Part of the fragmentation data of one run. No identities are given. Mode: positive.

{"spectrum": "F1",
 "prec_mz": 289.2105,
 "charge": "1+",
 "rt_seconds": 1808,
 "peaks": [[166.177, 42], [171.068, 54], [173.053, 45], [175.062, 100], [179.045, 29], [183.101, 63], [205.257, 28], [213.190, 31], [217.209, 37], [229.090, 32], [231.041, 81], [253.226, 51], [271.182, 99], [272.171, 71]]}

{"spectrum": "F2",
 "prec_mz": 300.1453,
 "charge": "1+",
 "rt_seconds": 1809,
 "peaks": [[121.164, 9], [150.177, 9], [163.213, 16], [168.155, 14], [198.094, 10], [199.110, 9], [200.245, 16], [222.207, 11], [240.145, 18], [253.275, 22], [258.308, 34], [268.827, 13], [282.210, 83], [283.220, 100]]}

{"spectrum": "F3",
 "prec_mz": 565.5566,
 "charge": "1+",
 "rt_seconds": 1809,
 "peaks": [[123.142, 19], [127.056, 19], [155.068, 18], [169.213, 28], [183.198, 31], [197.236, 14], [211.128, 18], [267.166, 16], [281.171, 42], [291.228, 70], [297.290, 55], [309.229, 100], [505.161, 24], [547.634, 14]]}

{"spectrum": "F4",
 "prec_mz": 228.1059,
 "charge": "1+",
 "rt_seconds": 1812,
 "peaks": [[109.094, 5], [135.035, 3], [136.161, 3], [154.190, 5], [157.191, 8], [168.183, 4], [169.140, 8], [169.992, 6], [186.084, 6], [187.157, 100], [193.118, 20], [209.255, 10], [210.237, 45], [211.213, 73]]}

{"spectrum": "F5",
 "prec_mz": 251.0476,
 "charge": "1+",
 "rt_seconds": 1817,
 "peaks": [[118.114, 43], [123.161, 8], [132.035, 68], [133.121, 100], [134.155, 73], [151.142, 7], [175.048, 18], [205.225, 9], [209.114, 41], [215.193, 46], [232.107, 12], [233.110, 92], [234.145, 7], [236.195, 11]]}

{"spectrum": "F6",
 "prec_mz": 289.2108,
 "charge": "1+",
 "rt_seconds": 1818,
 "peaks": [[156.134, 51], [159.068, 30], [170.121, 14], [172.053, 35], [189.217, 21], [199.200, 38], [213.995, 14], [218.270, 25], [229.113, 30], [231.157, 64], [243.137, 19], [253.285, 52], [271.280, 100], [272.272, 52]]}

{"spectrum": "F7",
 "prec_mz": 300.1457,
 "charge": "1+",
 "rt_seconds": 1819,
 "peaks": [[123.160, 24], [153.001, 12], [155.195, 5], [181.981, 7], [199.052, 5], [216.008, 9], [226.285, 14], [240.097, 10], [241.029, 16], [243.126, 22], [254.251, 7], [255.152, 14], [282.166, 49], [283.246, 100]]}

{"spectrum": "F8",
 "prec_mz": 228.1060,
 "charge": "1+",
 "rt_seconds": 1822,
 "peaks": [[138.165, 4], [155.080, 4], [167.131, 6], [168.154, 13], [169.977, 5], [172.016, 4], [175.173, 8], [182.116, 13], [186.211, 13], [186.972, 100], [192.218, 11], [193.207, 11], [200.159, 8], [211.102, 69]]}

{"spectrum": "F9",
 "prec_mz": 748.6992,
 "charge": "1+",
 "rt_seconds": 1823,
 "peaks": [[184.061, 5], [351.265, 5], [367.417, 31], [369.341, 100], [386.272, 11], [421.494, 13], [506.289, 17], [508.544, 22], [532.528, 42], [607.572, 22], [650.556, 47], [712.987, 18], [730.786, 21], [731.582, 7]]}

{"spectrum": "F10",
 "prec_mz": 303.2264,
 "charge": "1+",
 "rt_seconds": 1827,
 "peaks": [[99.065, 25], [159.181, 56], [188.999, 49], [215.255, 38], [229.084, 64], [242.918, 29], [244.262, 30], [257.286, 22], [259.290, 21], [261.123, 22], [262.086, 24], [267.257, 49], [285.239, 100], [286.185, 28]]}

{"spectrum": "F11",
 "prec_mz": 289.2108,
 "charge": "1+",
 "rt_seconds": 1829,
 "peaks": [[106.135, 6], [169.107, 9], [173.188, 5], [175.195, 20], [203.966, 7], [211.261, 14], [226.013, 24], [227.148, 5], [229.127, 32], [231.230, 44], [247.281, 7], [254.817, 7], [271.261, 100], [272.247, 61]]}

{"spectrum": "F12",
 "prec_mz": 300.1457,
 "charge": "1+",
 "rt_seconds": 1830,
 "peaks": [[76.027, 7], [117.066, 15], [137.095, 7], [157.068, 9], [225.283, 18], [239.127, 19], [240.072, 42], [255.247, 13], [256.753, 11], [258.133, 11], [258.893, 7], [264.144, 21], [282.287, 100], [283.202, 67]]}

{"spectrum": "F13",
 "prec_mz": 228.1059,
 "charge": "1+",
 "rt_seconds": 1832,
 "peaks": [[88.052, 6], [168.084, 21], [169.993, 8], [182.158, 12], [183.078, 3], [186.072, 20], [187.025, 100], [191.077, 2], [192.155, 4], [193.148, 28], [210.164, 42], [211.135, 59]]}

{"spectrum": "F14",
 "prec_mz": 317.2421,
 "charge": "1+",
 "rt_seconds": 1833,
 "peaks": [[88.066, 41], [107.112, 20], [176.113, 45], [185.239, 34], [193.121, 20], [207.201, 27], [233.154, 31], [239.165, 23], [269.117, 21], [271.322, 100], [275.263, 24], [299.272, 95], [300.238, 35], [300.977, 22]]}

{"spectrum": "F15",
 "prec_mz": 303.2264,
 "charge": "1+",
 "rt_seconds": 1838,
 "peaks": [[85.013, 19], [156.058, 34], [179.028, 13], [195.189, 10], [205.109, 7], [211.215, 10], [225.848, 6], [243.220, 9], [257.292, 54], [259.138, 36], [261.107, 9], [285.203, 100], [286.211, 19], [287.221, 9]]}

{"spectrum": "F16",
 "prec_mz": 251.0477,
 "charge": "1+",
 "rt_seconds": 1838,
 "peaks": [[118.140, 24], [119.111, 33], [132.125, 60], [134.156, 65], [139.024, 11], [159.184, 14], [166.154, 18], [175.166, 27], [189.163, 15], [205.083, 24], [208.226, 14], [215.205, 20], [232.229, 15], [233.243, 100]]}

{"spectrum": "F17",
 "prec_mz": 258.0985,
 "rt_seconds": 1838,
 "peaks": [[104.131, 1], [135.166, 1], [137.958, 1], [185.915, 1], [224.057, 1], [240.034, 1], [258.099, 100]]}

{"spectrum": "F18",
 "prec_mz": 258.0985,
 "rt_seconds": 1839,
 "peaks": [[71.050, 12], [100.130, 21], [101.011, 9], [122.002, 9], [125.127, 7], [175.139, 9], [196.046, 6], [198.203, 69], [200.117, 5], [216.181, 13], [217.063, 8], [226.124, 10], [230.059, 18], [241.232, 100]]}

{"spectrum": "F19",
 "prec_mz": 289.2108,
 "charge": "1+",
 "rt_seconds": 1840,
 "peaks": [[123.087, 5], [147.118, 17], [156.193, 10], [166.065, 3], [172.967, 6], [175.122, 14], [197.218, 5], [213.152, 6], [228.906, 13], [231.069, 26], [233.179, 5], [253.284, 6], [254.167, 8], [271.174, 100]]}

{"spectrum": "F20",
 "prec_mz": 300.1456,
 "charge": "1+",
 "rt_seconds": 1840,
 "peaks": [[95.094, 4], [141.186, 5], [183.143, 5], [200.099, 5], [204.135, 4], [226.225, 15], [240.045, 26], [246.226, 11], [254.129, 6], [264.329, 5], [265.214, 5], [272.119, 9], [282.312, 29], [283.253, 100]]}

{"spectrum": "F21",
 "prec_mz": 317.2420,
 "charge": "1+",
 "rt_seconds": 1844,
 "peaks": [[135.075, 13], [163.199, 13], [171.211, 34], [195.956, 12], [199.177, 29], [213.218, 28], [221.153, 19], [232.111, 14], [239.155, 26], [271.300, 38], [281.326, 28], [297.960, 24], [299.288, 100], [300.339, 37]]}

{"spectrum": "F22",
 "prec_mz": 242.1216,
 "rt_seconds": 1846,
 "peaks": [[114.156, 5], [154.000, 3], [164.196, 4], [165.018, 18], [181.991, 71], [183.212, 10], [186.118, 6], [200.003, 16], [206.088, 3], [208.244, 13], [214.207, 19], [224.274, 100], [225.228, 44]]}

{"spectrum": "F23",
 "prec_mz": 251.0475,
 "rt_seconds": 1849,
 "peaks": [[118.120, 20], [119.148, 29], [132.093, 56], [133.093, 100], [149.135, 24], [175.190, 14], [191.221, 16], [193.157, 16], [195.125, 8], [204.940, 9], [209.009, 11], [215.257, 25], [233.171, 95], [235.853, 11]]}

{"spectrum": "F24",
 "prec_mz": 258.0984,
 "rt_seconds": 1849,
 "peaks": [[115.859, 1], [134.051, 1], [134.159, 1], [142.033, 1], [258.098, 100]]}

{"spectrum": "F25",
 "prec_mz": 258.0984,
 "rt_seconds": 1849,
 "peaks": [[100.113, 19], [130.153, 10], [137.129, 11], [149.127, 10], [152.063, 8], [188.149, 7], [197.169, 11], [199.254, 17], [200.013, 12], [202.211, 25], [216.910, 40], [226.197, 24], [240.143, 69], [241.111, 100]]}

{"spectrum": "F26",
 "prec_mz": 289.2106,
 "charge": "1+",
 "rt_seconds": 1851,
 "peaks": [[148.162, 18], [159.098, 21], [176.202, 35], [192.208, 17], [205.115, 30], [217.232, 46], [228.196, 19], [229.253, 26], [233.162, 71], [253.067, 27], [261.099, 22], [270.263, 17], [271.141, 100], [271.788, 19]]}

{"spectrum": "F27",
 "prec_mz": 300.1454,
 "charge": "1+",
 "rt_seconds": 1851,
 "peaks": [[100.115, 9], [138.168, 7], [163.977, 7], [180.096, 8], [200.125, 11], [212.186, 11], [225.275, 6], [239.920, 57], [241.216, 14], [254.269, 19], [258.296, 13], [264.827, 15], [282.261, 100], [283.203, 83]]}

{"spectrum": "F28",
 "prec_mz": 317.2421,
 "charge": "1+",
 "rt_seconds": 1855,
 "peaks": [[169.102, 12], [185.132, 17], [189.199, 31], [203.081, 12], [207.245, 12], [223.093, 11], [230.188, 13], [239.244, 13], [241.079, 17], [257.113, 23], [271.325, 49], [275.199, 35], [299.230, 100], [300.167, 73]]}

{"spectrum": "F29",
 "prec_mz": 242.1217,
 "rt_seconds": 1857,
 "peaks": [[56.023, 9], [152.106, 12], [153.947, 29], [165.966, 13], [169.086, 20], [170.206, 34], [182.132, 90], [183.152, 46], [197.127, 27], [200.216, 21], [207.106, 12], [214.087, 7], [224.271, 91], [225.142, 100]]}

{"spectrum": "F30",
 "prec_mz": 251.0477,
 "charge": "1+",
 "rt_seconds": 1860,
 "peaks": [[118.116, 28], [119.118, 17], [123.064, 10], [132.137, 55], [133.140, 91], [134.115, 34], [138.053, 9], [175.060, 9], [193.068, 8], [205.086, 17], [223.149, 16], [233.138, 100], [234.093, 9], [236.218, 11]]}

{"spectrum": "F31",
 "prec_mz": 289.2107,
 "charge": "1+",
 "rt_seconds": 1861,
 "peaks": [[106.060, 18], [109.094, 13], [131.021, 16], [172.969, 12], [175.036, 100], [191.080, 16], [193.210, 12], [229.183, 27], [230.026, 18], [233.185, 11], [253.192, 31], [270.163, 22], [271.213, 76], [272.202, 99]]}

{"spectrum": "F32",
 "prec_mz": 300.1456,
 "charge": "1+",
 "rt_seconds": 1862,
 "peaks": [[104.982, 10], [106.998, 4], [154.188, 6], [168.165, 9], [188.133, 8], [210.982, 9], [225.073, 12], [239.299, 8], [240.228, 17], [258.227, 5], [269.272, 4], [282.263, 60], [283.313, 100], [284.197, 10]]}

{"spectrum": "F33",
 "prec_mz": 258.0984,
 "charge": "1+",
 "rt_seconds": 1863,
 "peaks": [[99.881, 1], [110.052, 1], [138.143, 1], [194.075, 1], [253.192, 1], [258.099, 100]]}

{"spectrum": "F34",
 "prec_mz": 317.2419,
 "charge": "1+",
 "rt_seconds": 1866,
 "peaks": [[93.086, 7], [132.937, 12], [163.118, 9], [169.936, 8], [175.026, 5], [199.251, 16], [204.039, 5], [211.159, 6], [221.171, 8], [247.006, 15], [261.132, 10], [273.099, 19], [279.229, 10], [299.318, 100]]}

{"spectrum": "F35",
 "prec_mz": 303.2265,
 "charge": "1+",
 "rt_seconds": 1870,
 "peaks": [[133.021, 7], [136.091, 6], [187.122, 7], [188.853, 6], [197.155, 12], [201.132, 7], [219.138, 15], [223.280, 11], [245.264, 20], [257.248, 11], [275.212, 12], [285.135, 100], [286.239, 13], [287.133, 6]]}

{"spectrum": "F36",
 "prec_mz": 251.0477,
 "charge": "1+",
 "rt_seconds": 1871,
 "peaks": [[119.130, 21], [120.152, 26], [132.152, 70], [133.142, 78], [134.095, 88], [175.189, 11], [177.057, 13], [193.177, 12], [205.176, 18], [209.156, 8], [221.154, 6], [232.073, 7], [233.172, 100], [234.182, 12]]}

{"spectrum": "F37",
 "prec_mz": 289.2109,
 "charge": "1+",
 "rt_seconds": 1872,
 "peaks": [[156.127, 15], [161.846, 19], [175.078, 23], [183.152, 21], [189.084, 25], [228.992, 15], [233.137, 48], [243.286, 38], [244.262, 15], [245.244, 17], [253.217, 22], [254.125, 20], [271.238, 100], [272.282, 49]]}

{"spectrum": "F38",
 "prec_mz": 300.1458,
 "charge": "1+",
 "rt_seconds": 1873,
 "peaks": [[138.155, 3], [163.158, 5], [180.155, 5], [200.133, 19], [213.183, 6], [217.143, 4], [225.281, 8], [230.151, 5], [241.199, 4], [253.215, 8], [265.110, 16], [281.338, 9], [282.279, 28], [283.233, 100]]}

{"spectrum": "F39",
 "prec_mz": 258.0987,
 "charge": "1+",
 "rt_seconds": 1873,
 "peaks": [[102.877, 1], [119.157, 1], [131.107, 1], [223.273, 1], [256.287, 1], [258.098, 100]]}

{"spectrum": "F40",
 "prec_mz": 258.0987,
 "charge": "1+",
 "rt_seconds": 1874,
 "peaks": [[97.086, 93], [153.071, 14], [158.076, 100], [164.126, 41], [198.167, 56], [202.229, 93], [214.194, 95], [215.991, 29], [218.090, 89], [226.271, 73], [230.128, 41]]}

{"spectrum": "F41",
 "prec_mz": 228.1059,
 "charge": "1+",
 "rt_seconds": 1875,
 "peaks": [[60.075, 11], [100.137, 12], [133.019, 3], [134.079, 3], [167.145, 6], [168.145, 23], [170.047, 10], [171.168, 3], [182.101, 26], [185.805, 10], [187.034, 100], [192.166, 13], [210.203, 51], [211.152, 65]]}

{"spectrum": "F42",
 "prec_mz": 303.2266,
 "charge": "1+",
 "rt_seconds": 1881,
 "peaks": [[131.131, 10], [151.090, 13], [156.149, 13], [159.052, 20], [173.190, 10], [191.152, 22], [203.206, 30], [209.151, 17], [225.022, 13], [229.262, 17], [243.273, 23], [262.120, 9], [285.232, 100], [286.042, 23]]}

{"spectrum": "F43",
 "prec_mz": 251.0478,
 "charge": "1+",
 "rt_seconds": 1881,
 "peaks": [[97.081, 7], [113.100, 9], [120.131, 35], [134.150, 31], [139.086, 19], [153.122, 14], [176.192, 9], [179.157, 9], [191.074, 39], [195.111, 8], [205.239, 8], [209.096, 28], [223.112, 8], [233.163, 100]]}

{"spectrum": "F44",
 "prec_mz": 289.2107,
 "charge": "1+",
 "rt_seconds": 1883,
 "peaks": [[117.067, 6], [119.114, 20], [123.161, 6], [166.182, 9], [175.133, 16], [177.133, 21], [197.106, 11], [229.082, 10], [230.875, 5], [233.128, 18], [234.250, 15], [253.221, 28], [271.151, 100], [280.165, 8]]}

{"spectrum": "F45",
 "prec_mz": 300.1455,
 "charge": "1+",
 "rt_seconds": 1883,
 "peaks": [[131.094, 5], [167.082, 8], [226.201, 24], [237.260, 8], [239.114, 15], [240.060, 11], [241.237, 12], [245.087, 11], [254.308, 9], [255.271, 8], [256.232, 8], [258.072, 25], [264.313, 21], [283.311, 100]]}

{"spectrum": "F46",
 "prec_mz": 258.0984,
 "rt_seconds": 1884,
 "peaks": [[102.973, 1], [132.868, 1], [136.862, 1], [150.805, 1], [201.763, 1], [215.963, 1], [244.050, 1], [256.289, 1], [258.099, 100]]}

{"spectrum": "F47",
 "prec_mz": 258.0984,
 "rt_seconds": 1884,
 "peaks": [[169.828, 11], [174.095, 6], [183.028, 6], [187.182, 9], [188.169, 28], [198.116, 14], [199.241, 62], [200.069, 25], [216.889, 16], [225.122, 26], [226.082, 100], [230.231, 42], [240.241, 80], [241.290, 18]]}

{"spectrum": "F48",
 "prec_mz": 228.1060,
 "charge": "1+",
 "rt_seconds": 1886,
 "peaks": [[103.099, 4], [109.954, 4], [131.171, 5], [135.075, 4], [166.962, 5], [168.217, 10], [169.130, 20], [182.057, 21], [186.031, 14], [187.034, 100], [193.219, 24], [209.018, 3], [210.242, 34], [211.117, 48]]}

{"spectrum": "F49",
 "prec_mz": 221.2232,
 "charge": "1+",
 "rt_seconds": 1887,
 "peaks": [[104.107, 27], [118.123, 100], [123.853, 5], [201.851, 6]]}

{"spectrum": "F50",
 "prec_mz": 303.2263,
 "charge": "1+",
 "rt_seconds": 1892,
 "peaks": [[88.085, 8], [130.144, 25], [135.125, 9], [183.112, 14], [205.201, 20], [220.122, 10], [229.000, 17], [243.086, 14], [245.189, 23], [247.293, 13], [257.257, 15], [259.227, 21], [285.200, 100], [286.164, 34]]}

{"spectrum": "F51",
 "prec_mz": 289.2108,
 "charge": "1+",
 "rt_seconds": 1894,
 "peaks": [[107.016, 14], [165.158, 12], [174.980, 41], [179.137, 12], [185.081, 25], [191.242, 14], [228.087, 37], [229.051, 34], [230.250, 20], [233.142, 41], [247.185, 21], [261.124, 45], [271.224, 100], [272.150, 12]]}

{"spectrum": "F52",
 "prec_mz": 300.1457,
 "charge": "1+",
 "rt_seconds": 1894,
 "peaks": [[81.055, 6], [87.994, 5], [109.144, 5], [156.196, 11], [198.962, 6], [225.272, 5], [239.237, 18], [240.185, 30], [241.988, 5], [254.229, 20], [265.095, 16], [271.161, 5], [282.333, 68], [283.229, 100]]}

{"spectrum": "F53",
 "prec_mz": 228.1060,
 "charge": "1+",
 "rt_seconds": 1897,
 "peaks": [[130.011, 7], [133.138, 5], [170.008, 8], [174.049, 5], [175.216, 12], [182.028, 32], [186.115, 12], [186.922, 100], [192.224, 4], [193.197, 14], [200.105, 6], [205.082, 5], [210.195, 14], [211.062, 54]]}

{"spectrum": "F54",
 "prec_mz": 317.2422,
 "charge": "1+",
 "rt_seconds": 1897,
 "peaks": [[118.086, 14], [187.131, 20], [217.164, 12], [247.077, 11], [257.114, 10], [261.192, 15], [272.258, 14], [276.087, 10], [279.277, 10], [284.925, 14], [288.249, 15], [289.283, 18], [299.163, 100], [299.844, 19]]}

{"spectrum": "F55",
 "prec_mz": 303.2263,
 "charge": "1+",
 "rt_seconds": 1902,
 "peaks": [[148.031, 10], [167.042, 17], [197.173, 12], [215.083, 14], [220.919, 17], [223.021, 12], [225.140, 14], [229.124, 19], [241.190, 15], [257.229, 19], [267.251, 28], [274.959, 15], [285.266, 100], [286.154, 14]]}

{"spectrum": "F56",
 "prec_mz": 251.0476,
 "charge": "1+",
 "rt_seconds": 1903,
 "peaks": [[97.108, 7], [119.109, 17], [132.157, 48], [133.152, 100], [134.147, 21], [151.129, 11], [159.090, 10], [181.103, 13], [191.032, 6], [205.151, 12], [209.116, 15], [215.222, 10], [223.240, 8], [233.235, 82]]}

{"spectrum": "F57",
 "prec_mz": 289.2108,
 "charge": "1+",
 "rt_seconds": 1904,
 "peaks": [[88.114, 89], [106.046, 17], [135.057, 55], [151.153, 15], [166.126, 18], [175.114, 15], [187.180, 17], [201.249, 23], [229.185, 42], [243.202, 16], [253.141, 21], [257.193, 14], [271.155, 100], [272.121, 48]]}

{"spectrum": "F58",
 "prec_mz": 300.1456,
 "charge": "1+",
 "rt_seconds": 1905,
 "peaks": [[117.081, 5], [123.108, 6], [143.059, 5], [153.032, 21], [168.180, 5], [173.075, 8], [188.153, 4], [199.143, 5], [240.169, 45], [241.123, 14], [255.180, 11], [257.293, 6], [265.140, 9], [283.274, 100]]}

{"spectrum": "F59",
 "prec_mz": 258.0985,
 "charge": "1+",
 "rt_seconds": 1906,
 "peaks": [[145.059, 1], [148.871, 1], [169.940, 1], [222.114, 1], [258.099, 100]]}

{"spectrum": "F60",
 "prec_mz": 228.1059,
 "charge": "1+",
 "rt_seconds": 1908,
 "peaks": [[135.072, 4], [141.007, 5], [168.170, 14], [170.054, 24], [175.110, 13], [183.118, 5], [184.168, 4], [186.975, 100], [192.247, 17], [193.232, 34], [196.168, 6], [210.150, 48], [211.169, 29], [212.139, 4]]}

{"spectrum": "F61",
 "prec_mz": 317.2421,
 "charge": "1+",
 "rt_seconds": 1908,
 "peaks": [[135.069, 22], [159.001, 46], [171.010, 37], [175.157, 30], [185.227, 24], [232.953, 21], [235.213, 25], [239.043, 21], [253.214, 23], [257.306, 72], [261.153, 71], [271.258, 78], [275.234, 27], [299.287, 100]]}

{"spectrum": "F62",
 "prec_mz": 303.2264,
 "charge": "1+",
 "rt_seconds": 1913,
 "peaks": [[128.972, 17], [132.972, 9], [135.937, 10], [156.150, 8], [163.159, 6], [164.180, 9], [199.207, 20], [245.281, 10], [257.153, 36], [267.170, 27], [271.279, 11], [285.163, 100], [285.991, 36], [286.972, 9]]}

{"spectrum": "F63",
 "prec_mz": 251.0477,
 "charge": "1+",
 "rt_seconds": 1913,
 "peaks": [[117.080, 23], [118.129, 14], [119.087, 18], [120.099, 13], [132.138, 73], [133.110, 100], [134.139, 57], [175.122, 14], [191.222, 14], [193.222, 13], [195.140, 28], [205.209, 31], [209.157, 28], [233.208, 75]]}

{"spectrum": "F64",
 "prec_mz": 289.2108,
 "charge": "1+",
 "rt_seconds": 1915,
 "peaks": [[131.108, 18], [145.082, 6], [149.155, 6], [161.058, 9], [166.120, 13], [213.149, 11], [219.179, 6], [226.127, 6], [228.163, 11], [229.229, 9], [254.294, 17], [261.257, 6], [271.271, 100], [272.322, 30]]}

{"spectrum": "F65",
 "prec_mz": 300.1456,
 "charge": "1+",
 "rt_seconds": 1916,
 "peaks": [[131.127, 11], [154.052, 12], [185.909, 8], [198.130, 12], [207.987, 9], [240.200, 41], [255.297, 9], [258.090, 23], [265.240, 49], [268.313, 8], [270.022, 13], [281.100, 14], [282.328, 96], [283.186, 100]]}

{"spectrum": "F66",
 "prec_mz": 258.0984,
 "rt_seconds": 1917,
 "peaks": [[89.101, 9], [156.117, 14], [164.101, 12], [182.126, 7], [183.158, 11], [185.910, 6], [188.159, 6], [198.186, 51], [199.188, 16], [200.193, 7], [216.141, 10], [226.260, 22], [240.268, 28], [241.205, 100]]}

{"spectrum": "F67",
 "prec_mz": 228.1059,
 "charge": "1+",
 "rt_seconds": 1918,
 "peaks": [[109.068, 2], [133.967, 3], [138.105, 2], [154.162, 4], [168.155, 16], [170.069, 4], [182.222, 14], [183.179, 13], [187.033, 100], [192.919, 16], [210.180, 47], [211.117, 46]]}

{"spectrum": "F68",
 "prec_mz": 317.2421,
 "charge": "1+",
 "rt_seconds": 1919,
 "peaks": [[159.031, 7], [185.161, 10], [217.193, 14], [229.165, 11], [230.210, 14], [233.238, 14], [239.078, 21], [257.251, 12], [271.297, 45], [273.267, 11], [281.129, 19], [297.102, 9], [299.165, 100], [300.180, 13]]}

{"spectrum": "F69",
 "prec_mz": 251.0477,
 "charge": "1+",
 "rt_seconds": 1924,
 "peaks": [[119.154, 32], [123.135, 39], [134.130, 74], [151.156, 10], [173.205, 19], [175.102, 19], [177.067, 38], [181.132, 17], [189.211, 15], [191.007, 41], [205.233, 17], [209.162, 15], [215.152, 19], [233.099, 100]]}

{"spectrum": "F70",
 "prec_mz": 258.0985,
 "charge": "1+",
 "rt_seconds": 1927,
 "peaks": [[92.940, 1], [116.843, 1], [126.055, 1], [147.108, 1], [163.166, 1], [168.097, 1], [189.168, 1], [258.099, 100]]}

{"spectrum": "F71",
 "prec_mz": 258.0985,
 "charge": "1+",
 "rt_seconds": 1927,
 "peaks": [[89.053, 24], [117.110, 21], [122.888, 19], [140.178, 19], [182.031, 26], [184.121, 100], [186.126, 34], [197.942, 57], [201.957, 27], [223.122, 35], [226.127, 42], [230.220, 46], [240.171, 62], [241.132, 100]]}

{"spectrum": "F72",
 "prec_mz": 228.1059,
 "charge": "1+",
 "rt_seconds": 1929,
 "peaks": [[59.017, 6], [60.062, 8], [87.114, 5], [99.113, 7], [141.140, 5], [157.169, 10], [168.139, 12], [170.135, 5], [172.187, 7], [175.179, 10], [187.064, 88], [201.245, 4], [210.170, 67], [211.076, 100]]}

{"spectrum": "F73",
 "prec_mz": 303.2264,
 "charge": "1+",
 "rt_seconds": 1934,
 "peaks": [[102.086, 30], [117.050, 11], [132.110, 13], [149.177, 20], [179.185, 28], [186.180, 13], [201.159, 16], [207.217, 23], [225.253, 12], [229.156, 11], [230.795, 11], [247.269, 20], [257.301, 39], [285.269, 100]]}

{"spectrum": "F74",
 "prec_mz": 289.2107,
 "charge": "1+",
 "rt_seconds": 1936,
 "peaks": [[106.111, 35], [117.151, 27], [135.019, 24], [139.155, 20], [177.141, 27], [189.174, 12], [215.099, 9], [228.966, 10], [243.217, 26], [251.922, 13], [259.110, 23], [261.134, 29], [271.250, 100], [272.113, 9]]}

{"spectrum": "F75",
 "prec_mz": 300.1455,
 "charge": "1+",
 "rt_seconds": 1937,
 "peaks": [[106.108, 6], [128.117, 6], [174.992, 9], [194.207, 9], [202.917, 6], [240.178, 16], [240.996, 7], [254.177, 17], [257.916, 15], [264.250, 7], [265.086, 19], [281.069, 7], [282.155, 70], [283.238, 100]]}

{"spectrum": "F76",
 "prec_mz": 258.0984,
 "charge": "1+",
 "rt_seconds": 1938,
 "peaks": [[167.202, 1], [233.139, 1], [258.099, 100]]}

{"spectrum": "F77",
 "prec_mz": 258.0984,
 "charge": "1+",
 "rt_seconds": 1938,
 "peaks": [[122.087, 8], [152.073, 14], [164.137, 6], [170.160, 3], [182.169, 7], [184.193, 22], [198.031, 94], [199.249, 11], [216.155, 5], [222.157, 12], [223.203, 9], [226.108, 16], [240.154, 75], [241.221, 100]]}

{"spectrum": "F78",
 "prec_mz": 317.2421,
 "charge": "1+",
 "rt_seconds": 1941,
 "peaks": [[117.006, 27], [131.002, 27], [158.898, 28], [187.127, 39], [207.154, 30], [247.197, 35], [256.276, 43], [257.242, 50], [259.144, 26], [261.291, 27], [271.175, 34], [275.229, 31], [299.216, 100], [300.206, 32]]}

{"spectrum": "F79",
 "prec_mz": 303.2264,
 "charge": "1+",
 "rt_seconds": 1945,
 "peaks": [[123.110, 9], [125.088, 8], [134.085, 5], [139.083, 4], [145.108, 6], [150.144, 13], [173.162, 12], [259.032, 6], [262.031, 9], [265.162, 8], [267.137, 14], [285.283, 100], [286.150, 24], [298.024, 5]]}

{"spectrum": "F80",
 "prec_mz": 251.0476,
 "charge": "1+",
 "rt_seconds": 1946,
 "peaks": [[132.078, 78], [133.150, 100], [134.152, 80], [137.156, 11], [163.160, 15], [175.115, 23], [181.130, 10], [191.225, 17], [192.936, 16], [195.126, 20], [215.275, 39], [223.108, 15], [233.136, 85], [234.141, 24]]}

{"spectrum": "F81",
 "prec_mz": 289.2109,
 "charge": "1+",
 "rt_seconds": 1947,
 "peaks": [[106.032, 11], [132.986, 24], [177.119, 21], [184.834, 11], [207.188, 22], [210.913, 35], [229.026, 50], [243.296, 44], [245.089, 44], [253.288, 32], [257.168, 14], [261.194, 32], [271.110, 100], [272.303, 30]]}

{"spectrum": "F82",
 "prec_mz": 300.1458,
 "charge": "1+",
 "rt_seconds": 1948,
 "peaks": [[138.152, 5], [163.120, 8], [168.137, 7], [199.109, 10], [222.157, 6], [228.271, 6], [240.119, 17], [241.295, 34], [254.279, 13], [264.136, 36], [265.277, 10], [282.193, 34], [283.343, 100], [285.340, 9]]}

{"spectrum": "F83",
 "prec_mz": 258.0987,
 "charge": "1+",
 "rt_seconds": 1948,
 "peaks": [[97.103, 1], [100.877, 1], [106.099, 1], [137.980, 1], [166.872, 1], [234.947, 1], [258.099, 100]]}

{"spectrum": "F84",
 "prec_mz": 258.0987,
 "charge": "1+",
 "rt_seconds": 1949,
 "peaks": [[73.913, 23], [88.061, 11], [130.003, 16], [160.144, 23], [178.127, 12], [179.976, 22], [187.241, 12], [197.895, 20], [212.191, 12], [222.094, 16], [223.227, 26], [231.168, 11], [241.261, 100], [251.189, 29]]}

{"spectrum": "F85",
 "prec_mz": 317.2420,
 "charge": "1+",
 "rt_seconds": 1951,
 "peaks": [[149.086, 11], [163.137, 8], [205.261, 12], [211.191, 5], [225.180, 6], [229.788, 20], [233.247, 15], [239.029, 5], [254.114, 8], [271.267, 21], [275.134, 15], [299.259, 100], [300.203, 41], [302.241, 21]]}

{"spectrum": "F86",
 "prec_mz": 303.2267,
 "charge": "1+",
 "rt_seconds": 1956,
 "peaks": [[157.022, 10], [163.087, 11], [173.014, 10], [175.158, 16], [189.047, 20], [193.004, 9], [225.161, 22], [229.256, 34], [244.237, 18], [257.122, 16], [261.863, 28], [275.347, 14], [285.198, 100], [286.068, 20]]}

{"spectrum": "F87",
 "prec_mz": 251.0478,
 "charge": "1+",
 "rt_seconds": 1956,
 "peaks": [[117.027, 7], [133.154, 100], [134.129, 45], [159.078, 8], [167.060, 15], [175.173, 9], [189.107, 6], [191.172, 73], [195.172, 8], [205.074, 18], [207.232, 7], [218.074, 10], [232.131, 15], [233.196, 100]]}

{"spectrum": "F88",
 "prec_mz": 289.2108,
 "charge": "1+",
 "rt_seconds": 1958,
 "peaks": [[119.990, 13], [130.865, 12], [151.088, 11], [175.010, 9], [207.078, 30], [219.036, 19], [229.107, 27], [230.212, 35], [235.217, 9], [243.302, 14], [247.182, 38], [261.184, 18], [271.306, 100], [275.040, 16]]}

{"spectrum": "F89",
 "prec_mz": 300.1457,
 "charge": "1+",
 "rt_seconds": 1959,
 "peaks": [[153.011, 10], [186.215, 12], [198.206, 13], [240.107, 42], [241.109, 15], [246.157, 18], [253.164, 22], [254.274, 13], [256.962, 9], [257.752, 12], [268.282, 13], [281.330, 40], [282.270, 95], [283.350, 100]]}

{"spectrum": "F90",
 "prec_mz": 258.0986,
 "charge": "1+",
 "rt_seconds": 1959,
 "peaks": [[92.075, 1], [115.134, 1], [121.875, 1], [150.016, 1], [182.156, 1], [238.931, 1], [245.766, 1], [258.099, 100]]}

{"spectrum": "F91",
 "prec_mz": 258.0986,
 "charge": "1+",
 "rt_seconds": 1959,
 "peaks": [[115.067, 18], [117.117, 12], [118.090, 18], [140.066, 31], [171.165, 47], [186.067, 25], [198.093, 12], [199.920, 20], [215.089, 13], [217.051, 13], [218.100, 10], [222.196, 22], [240.149, 100], [241.197, 93]]}

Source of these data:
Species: Homo sapiens
MS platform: LTQ Orbitrap Velos
Treatment: mock infection
Material: cells
Strain: HEK293T-ACE2
Project: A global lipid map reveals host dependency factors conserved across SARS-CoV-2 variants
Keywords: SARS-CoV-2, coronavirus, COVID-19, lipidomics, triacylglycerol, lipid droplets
